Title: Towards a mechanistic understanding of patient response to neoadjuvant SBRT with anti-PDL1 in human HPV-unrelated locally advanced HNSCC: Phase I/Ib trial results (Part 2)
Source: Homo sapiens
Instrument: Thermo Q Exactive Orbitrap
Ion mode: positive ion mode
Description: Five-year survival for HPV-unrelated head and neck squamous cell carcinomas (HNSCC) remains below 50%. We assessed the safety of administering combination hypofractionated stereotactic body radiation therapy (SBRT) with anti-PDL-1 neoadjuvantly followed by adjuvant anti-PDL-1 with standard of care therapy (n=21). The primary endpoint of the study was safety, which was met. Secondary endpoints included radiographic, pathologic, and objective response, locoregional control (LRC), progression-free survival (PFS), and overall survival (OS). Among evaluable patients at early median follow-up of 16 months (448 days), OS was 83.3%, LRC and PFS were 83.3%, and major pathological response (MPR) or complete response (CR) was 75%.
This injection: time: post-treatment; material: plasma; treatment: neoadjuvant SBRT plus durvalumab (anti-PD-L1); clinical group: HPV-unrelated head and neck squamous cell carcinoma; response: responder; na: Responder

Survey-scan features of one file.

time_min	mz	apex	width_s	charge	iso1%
3.74	194.117	1.9e4	3	-	-
3.74	165.925	1.8e4	3	-	-
3.74	130.159	1.8e4	3	-	-
3.74	185.115	1.8e4	11	1	12
3.74	118.122	1.7e4	5	-	-
3.74	160.996	1.3e4	2	-	-
3.74	242.847	1.2e4	2	-	-
3.74	116.082	1.2e4	2	-	-
3.74	111.092	1.1e4	6	-	-
3.74	123.964	1.1e4	3	-	-
3.74	171.943	1.0e4	3	-	-
3.74	342.868	1.0e4	2	-	-
3.74	123.941	9.8e3	2	-	-
3.74	276.878	9.7e3	2	-	-
3.74	258.889	9.6e3	2	-	-
3.74	110.071	9.3e3	3	-	-
3.74	236.998	8.7e3	6	-	-
3.74	248.860	7.5e3	5	-	-
3.74	210.977	7.4e3	2	-	-
3.74	266.849	7.1e3	2	-	-
3.74	278.824	7.0e3	3	-	-
3.74	204.934	6.8e3	2	-	-
3.74	248.056	6.8e3	2	-	-
3.74	135.003	6.7e3	5	-	-
3.74	116.143	6.4e3	5	-	-
3.74	167.922	6.1e3	2	-	-
3.74	148.112	5.9e3	2	-	-
3.74	163.907	5.9e3	3	-	-
3.74	288.853	5.8e3	2	-	-
3.74	189.962	5.5e3	4	-	-
3.74	206.876	5.5e3	2	-	-
3.74	223.884	5.4e3	5	-	-
3.74	244.960	5.3e3	3	-	-
3.74	90.091	5.3e3	2	-	-
3.74	261.892	5.3e3	3	-	-
3.74	190.020	5.2e3	2	-	-
3.74	192.138	4.8e3	6	-	-
3.74	129.102	4.7e3	3	-	-
3.74	344.865	4.1e3	3	-	-
3.74	332.840	4.1e3	3	-	-
3.74	281.842	4.1e3	3	-	-
3.74	833.649	3.7e3	8	-	-
3.74	261.130	2.4e3	13	-	-
3.74	518.320	2.1e3	5	-	-
3.74	538.519	2.0e3	5	-	-
3.75	226.951	2.8e5	2	1	3
3.75	153.139	1.9e5	2	1	7
3.75	216.922	1.8e5	3	-	-
3.75	69.045	1.7e5	2	1	4
3.75	230.248	1.2e5	2	-	-
3.75	304.299	1.2e5	2	-	-
3.75	132.003	1.1e5	3	-	-
3.75	150.128	1.1e5	2	1	11
3.75	808.581	9.4e4	2	1	42
3.75	542.321	7.2e4	7	-	-
3.75	203.933	6.3e4	3	-	-
3.75	162.907	6.1e4	3	-	-
3.75	122.096	5.4e4	2	1	7
3.75	828.551	5.0e4	2	1	32
3.75	173.201	5.0e4	2	-	-
3.75	148.993	3.7e4	3	-	-
3.75	294.938	3.6e4	1	-	-
3.75	242.925	3.5e4	1	-	-
3.75	136.112	3.2e4	2	-	-
3.75	194.154	3.1e4	2	-	-
3.75	243.941	2.5e4	2	-	-
3.75	232.896	2.5e4	2	-	-
3.75	128.143	2.4e4	1	-	-
3.75	832.582	2.3e4	3	1	55
3.75	88.076	2.1e4	16	-	-
3.75	176.143	2.1e4	2	-	-
3.75	362.926	2.0e4	1	-	-
3.75	352.897	1.9e4	1	-	-
3.75	184.170	1.7e4	1	-	-
3.75	150.932	1.7e4	3	-	-
3.75	834.596	1.7e4	2	1	52
3.75	262.180	1.6e4	2	-	-
3.75	274.881	1.6e4	3	-	-
3.75	568.336	1.5e4	5	1	30
3.75	165.113	1.5e4	2	-	-
3.75	220.865	1.4e4	3	-	-
3.75	174.938	1.4e4	2	-	-
3.75	230.894	1.3e4	1	-	-
3.75	430.913	1.3e4	1	-	-
3.75	308.816	1.3e4	5	-	-
3.75	610.309	1.2e4	2	-	-
3.75	802.535	1.2e4	2	1	51
3.75	108.081	1.2e4	1	-	-
3.75	840.524	1.2e4	5	-	-
3.75	173.079	1.1e4	1	-	-
3.75	98.919	1.1e4	3	-	-
3.75	252.195	1.1e4	1	-	-
3.75	226.216	1.1e4	2	-	-
3.75	866.540	1.1e4	1	1	70
3.75	804.550	1.1e4	2	1	44
3.75	94.065	1.0e4	2	-	-
3.75	178.881	1.0e4	1	-	-
3.75	252.876	1.0e4	2	-	-
3.75	614.340	1.0e4	2	1	31
3.75	876.570	9.8e3	1	-	-
3.75	225.915	9.7e3	1	-	-
3.75	137.096	9.6e3	2	-	-
3.75	354.285	9.4e3	5	-	-
3.75	234.893	9.4e3	2	-	-
3.75	600.279	9.3e3	6	-	-
3.75	113.107	9.2e3	1	-	-
3.75	79.990	9.1e3	1	-	-
3.75	135.066	9.0e3	2	-	-
3.75	824.555	8.9e3	1	-	-
3.75	756.552	8.9e3	2	-	-
3.75	141.102	8.8e3	3	-	-
3.75	298.881	8.7e3	1	-	-
3.75	240.121	8.5e3	16	-	-
3.75	233.913	8.4e3	4	-	-
3.75	182.154	8.3e3	2	-	-
3.75	723.539	7.8e3	2	-	-
3.75	724.525	7.6e3	2	-	-
3.75	250.177	7.5e3	6	-	-
3.75	816.586	7.5e3	1	-	-
3.75	65.019	7.4e3	2	-	-
3.75	247.884	7.2e3	2	-	-
3.75	753.587	6.9e3	1	-	-
3.75	835.665	6.9e3	1	-	-
3.75	106.039	6.9e3	6	-	-
3.75	142.123	6.7e3	1	-	-
3.75	850.555	6.7e3	3	1	70
3.75	562.326	6.0e3	2	-	-
3.75	431.352	6.0e3	1	-	-
3.75	746.509	5.9e3	5	-	-
3.75	164.143	5.9e3	4	-	-
3.75	842.525	5.7e3	5	-	-
3.75	129.958	5.6e3	2	-	-
3.75	389.973	5.4e3	2	-	-
3.75	791.574	5.2e3	5	-	-
3.75	178.159	4.9e3	3	-	-
3.75	128.107	4.9e3	2	-	-
3.75	301.900	4.9e3	2	-	-
3.75	768.553	4.6e3	2	-	-
3.75	244.844	4.5e3	2	-	-
3.75	155.154	4.4e3	3	-	-
3.75	516.305	4.2e3	5	-	-
3.75	642.246	4.2e3	3	-	-
3.75	224.865	4.2e3	2	-	-
3.75	807.633	3.8e3	3	-	-
3.75	750.540	3.6e3	2	-	-
3.75	763.594	3.6e3	3	-	-
3.75	210.888	3.6e3	4	-	-
3.75	173.941	3.4e3	3	-	-
3.75	526.287	2.6e3	2	-	-
3.75	662.269	2.5e3	2	-	-
3.75	772.524	2.5e3	5	-	-
3.76	100.112	7.5e4	2	-	-
3.76	140.068	5.3e4	2	-	-
3.76	332.331	2.7e4	2	1	30
3.76	258.279	2.5e4	1	-	-
3.76	284.331	2.0e4	2	1	24
3.76	504.305	1.4e4	2	-	-
3.76	256.299	1.3e4	1	-	-
3.76	790.571	5.6e3	2	-	-
3.76	326.378	4.6e3	2	-	-
3.76	117.139	3.7e4	1	-	-
3.78	192.061	1.0e5	2	-	-
3.78	214.982	4.3e4	1	-	-
3.78	208.039	3.7e5	3	-	-
3.78	787.603	3.6e5	4	-	-
3.78	151.035	3.6e5	4	-	-
3.78	546.354	3.5e5	3	-	-
3.78	137.998	3.3e5	18	-	-
3.78	204.020	3.2e5	3	-	-
3.78	806.569	3.1e5	3	-	-
3.78	336.909	2.4e5	6	-	-
3.78	340.905	1.5e5	3	-	-
3.78	338.907	1.5e5	2	-	-
3.78	279.647	1.2e5	2	-	-
3.78	423.250	1.2e5	1	-	-
3.78	332.916	1.0e5	1	-	-
3.78	117.027	1.0e5	1	-	-
3.78	287.134	9.7e4	1	-	-
3.78	173.067	9.0e4	1	-	-
3.78	96.972	6.2e4	1	-	-
3.79	343.924	1.6e5	3	-	-
3.79	114.558	1.5e5	4	-	-
3.79	113.516	1.4e5	6	-	-
3.79	332.875	7.2e4	1	-	-
3.79	95.044	3.4e5	3	-	-
3.79	94.545	2.7e5	3	-	-
3.79	104.008	2.4e5	6	-	-
3.79	123.049	1.7e5	6	-	-
3.79	104.030	1.7e5	4	-	-
3.79	291.629	1.3e5	2	-	-
3.80	328.878	1.7e5	3	-	-
3.80	187.997	1.2e5	3	-	-
3.80	130.958	1.1e5	3	-	-
3.80	782.567	1.0e5	2	-	-
3.80	301.641	9.5e4	2	-	-
3.80	203.021	3.6e5	3	-	-
3.80	104.955	1.9e5	3	-	-
3.80	103.011	1.8e5	5	-	-
3.80	141.951	1.5e5	8	-	-
3.80	300.143	1.4e5	1	-	-
